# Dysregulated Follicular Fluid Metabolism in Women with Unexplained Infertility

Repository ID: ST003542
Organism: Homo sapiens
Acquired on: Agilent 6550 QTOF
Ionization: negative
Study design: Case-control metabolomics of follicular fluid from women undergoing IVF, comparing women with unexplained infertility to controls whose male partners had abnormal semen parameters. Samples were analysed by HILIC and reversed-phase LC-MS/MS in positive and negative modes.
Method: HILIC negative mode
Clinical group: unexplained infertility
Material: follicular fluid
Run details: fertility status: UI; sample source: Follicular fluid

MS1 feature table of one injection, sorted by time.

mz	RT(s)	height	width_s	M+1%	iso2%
236.9949	602	9.8e2	12	-	-
190.9955	602	8.3e2	79	-	-
254.9882	602	8.0e2	21	-	-
440.1040	602	7.5e2	44	-	-
280.9886	602	6.9e2	13	-	-
255.1585	602	3.0e2	12	-	-
170.9869	603	8.4e2	61	-	-
132.9938	603	7.4e2	57	-	-
232.9831	603	6.1e2	13	-	-
256.8214	603	5.9e2	66	-	-
336.9947	603	5.8e2	16	-	-
219.0046	603	5.6e2	29	-	-
209.0007	603	4.7e2	14	-	-
239.0100	603	4.4e2	10	-	-
207.1386	603	3.7e2	26	-	-
251.1288	605	8.1e2	31	-	-
323.0056	605	7.2e2	12	-	-
222.9998	605	5.7e2	21	-	-
297.0016	605	5.2e2	18	-	-
368.9978	605	5.2e2	15	-	-
566.9655	605	4.2e2	7	-	-
277.1787	605	3.3e2	22	-	-
291.0090	607	9.4e2	18	-	-
256.9846	607	7.4e2	17	-	-
289.0025	607	6.2e2	31	-	-
214.9937	607	6.0e2	10	-	-
146.0217	607	4.6e2	12	-	-
333.0010	607	4.6e2	10	-	-
261.8145	607	4.2e2	7	-	-
188.9985	607	3.3e2	18	-	-
193.0361	608	8.3e2	28	-	-
186.9938	608	7.0e2	24	-	-
200.1295	608	5.2e2	19	-	-
309.1699	608	2.7e2	17	-	-
265.0824	609	1.1e3	48	-	-
224.9956	609	9.3e2	30	-	-
240.9916	609	8.6e2	27	-	-
273.8236	609	7.6e2	23	-	-
294.9896	609	6.7e2	9	-	-
401.0035	609	5.3e2	12	-	-
178.8247	609	3.9e2	21	-	-
618.2842	612	8.7e2	50	-	-
300.9935	612	8.3e2	13	-	-
229.1445	612	5.1e2	28	-	-
284.9956	614	7.1e2	21	-	-
198.9551	614	6.2e2	24	-	-
257.9231	614	5.4e2	12	-	-
266.1029	615	9.8e2	23	-	-
262.9955	615	8.1e2	25	-	-
125.0202	615	7.7e2	16	-	-
193.0870	615	6.9e2	141	-	-
196.9841	615	6.2e2	22	-	-
173.0029	615	4.7e2	13	-	-
151.0063	618	1.1e3	30	-	-
215.0322	618	7.8e2	29	-	-
355.0184	618	7.2e2	13	-	-
311.1701	618	5.7e2	21	-	-
115.0027	618	5.4e2	12	-	-
483.2872	618	4.0e2	32	-	-
220.8444	619	9.2e2	116	-	-
261.8104	619	5.1e2	15	-	-
186.8735	619	4.9e2	54	-	-
413.0106	619	2.9e2	16	-	-
321.0027	620	7.6e2	20	-	-
334.9948	620	7.3e2	16	-	-
206.9895	620	7.0e2	7	-	-
272.9931	620	6.1e2	12	-	-
175.8282	620	5.7e2	48	-	-
245.0928	620	5.4e2	30	-	-
373.0075	621	9.3e2	50	-	-
256.9998	621	7.8e2	31	-	-
194.0815	621	6.3e2	61	-	-
387.0242	621	5.8e2	11	-	-
312.9947	621	5.5e2	16	-	-
241.1451	621	5.1e2	19	-	-
245.0957	621	4.6e2	16	-	-
406.1307	621	4.5e2	13	-	-
292.9851	622	7.5e2	40	-	-
194.9914	622	7.3e2	11	-	-
153.0185	622	7.0e2	15	-	-
252.9907	622	6.5e2	24	-	-
222.8414	622	6.1e2	109	-	-
350.9975	622	6.0e2	22	-	-
198.9575	622	5.9e2	13	-	-
188.9959	622	4.4e2	19	-	-
298.9905	624	7.6e2	19	-	-
316.9938	624	5.6e2	10	-	-
285.0392	624	4.1e2	14	-	-
122.0241	624	4.0e2	17	-	-
282.0395	624	3.8e2	15	-	-
339.0036	626	5.9e2	13	-	-
346.9977	626	4.2e2	29	-	-
193.0347	627	1.1e3	24	-	-
214.9966	627	7.9e2	11	-	-
208.9886	627	7.5e2	16	-	-
137.0238	627	6.8e2	33	-	-
356.9926	627	6.1e2	48	-	-
337.0296	627	5.1e2	19	-	-
342.9974	627	4.5e2	20	-	-
183.0266	627	3.2e2	9	-	-
177.8377	627	3.0e2	17	-	-
259.0005	629	9.9e2	24	-	-
368.9961	629	7.6e2	23	-	-
173.0042	629	4.9e2	15	-	-
396.9917	629	4.4e2	9	-	-
423.0057	629	4.3e2	27	-	-
264.9922	630	1.0e3	68	-	-
289.0081	630	9.0e2	9	-	-
128.9971	630	8.2e2	14	-	-
146.0242	630	7.0e2	19	-	-
293.1755	630	6.0e2	60	-	-
144.9925	630	5.6e2	15	-	-
123.0071	630	5.1e2	34	-	-
278.9895	631	6.8e2	18	-	-
200.8042	631	6.7e2	45	-	-
408.9955	631	2.7e2	11	-	-
146.9868	632	9.1e2	12	-	-
111.0076	632	8.7e2	33	-	-
210.9989	632	7.9e2	33	-	-
336.9893	632	5.4e2	12	-	-
165.0189	632	4.9e2	11	-	-
178.8229	632	4.5e2	16	-	-
164.9961	632	4.5e2	9	-	-
154.8687	632	3.9e2	9	-	-
184.8753	633	1.0e3	155	-	-
321.0059	633	7.4e2	10	-	-
608.2692	633	7.0e2	206	-	-
186.9804	633	6.0e2	15	-	-
390.9996	633	5.9e2	69	-	-
200.9984	633	4.3e2	15	-	-
127.0015	636	6.4e2	51	-	-
138.8604	636	4.3e2	18	-	-
389.0011	636	3.2e2	20	-	-
265.1483	638	1.1e3	21	-	-
353.0034	638	6.9e2	21	-	-
331.0017	638	5.1e2	16	-	-
348.9917	638	5.0e2	15	-	-
257.9268	638	4.2e2	12	-	-
311.2238	638	3.4e2	29	-	-
166.9921	639	8.8e2	18	-	-
212.9940	639	8.2e2	23	-	-
158.9788	639	6.8e2	51	-	-
270.9870	639	6.8e2	12	-	-
405.0165	639	6.7e2	83	-	-
258.9964	641	1.1e3	22	-	-
121.0287	641	9.7e2	51	-	-
197.0020	641	7.3e2	21	-	-
251.0018	642	6.4e2	15	-	-
512.2987	642	5.7e2	44	-	-
245.1388	642	5.0e2	19	-	-
122.0241	642	3.6e2	11	-	-
332.9166	642	3.0e2	11	-	-
413.0216	642	2.9e2	12	-	-
145.0134	643	8.0e2	10	-	-
166.8317	643	7.7e2	13	-	-
344.9886	643	4.1e2	13	-	-
255.0798	643	3.5e2	13	-	-
258.8191	644	7.3e2	56	-	-
433.0110	644	4.0e2	12	-	-
418.0736	644	3.7e2	18	-	-
218.9866	645	9.1e2	8	-	-
257.0000	645	7.4e2	17	-	-
238.9934	645	6.8e2	12	-	-
273.0166	645	4.7e2	12	-	-
134.9852	645	4.6e2	11	-	-
198.9990	647	9.5e2	38	-	-
202.9938	647	9.2e2	30	-	-
222.9979	647	7.6e2	38	-	-
255.1595	647	7.4e2	47	-	-
330.9210	647	5.9e2	11	-	-
335.0345	647	4.6e2	23	-	-
373.9051	647	3.5e2	10	-	-
264.9944	650	9.5e2	12	-	-
252.9931	650	7.9e2	16	-	-
240.9885	650	6.6e2	24	-	-
128.0105	650	5.8e2	67	-	-
621.3034	650	4.7e2	53	-	-
415.0073	650	4.5e2	12	-	-
221.1196	650	4.4e2	33	-	-
154.8690	650	4.4e2	32	-	-
257.1743	652	1.1e3	40	-	-
326.9861	652	1.1e3	19	-	-
298.9916	652	8.0e2	8	-	-
288.9975	652	7.3e2	16	-	-
283.0013	652	7.0e2	13	-	-
256.8218	652	6.9e2	61	-	-
303.0080	652	6.8e2	16	-	-
351.0023	652	6.5e2	12	-	-
115.0394	652	5.7e2	15	-	-
188.9993	652	5.2e2	21	-	-
282.0429	652	4.7e2	12	-	-
161.8382	652	4.5e2	13	-	-
343.0215	652	3.9e2	10	-	-
250.0653	652	2.9e2	10	-	-
250.9991	654	9.3e2	20	-	-
171.0168	654	5.4e2	6	-	-
253.1084	654	4.5e2	16	-	-
243.1598	654	3.8e2	18	-	-
104.9951	654	3.6e2	24	-	-
166.8332	655	9.7e2	46	-	-
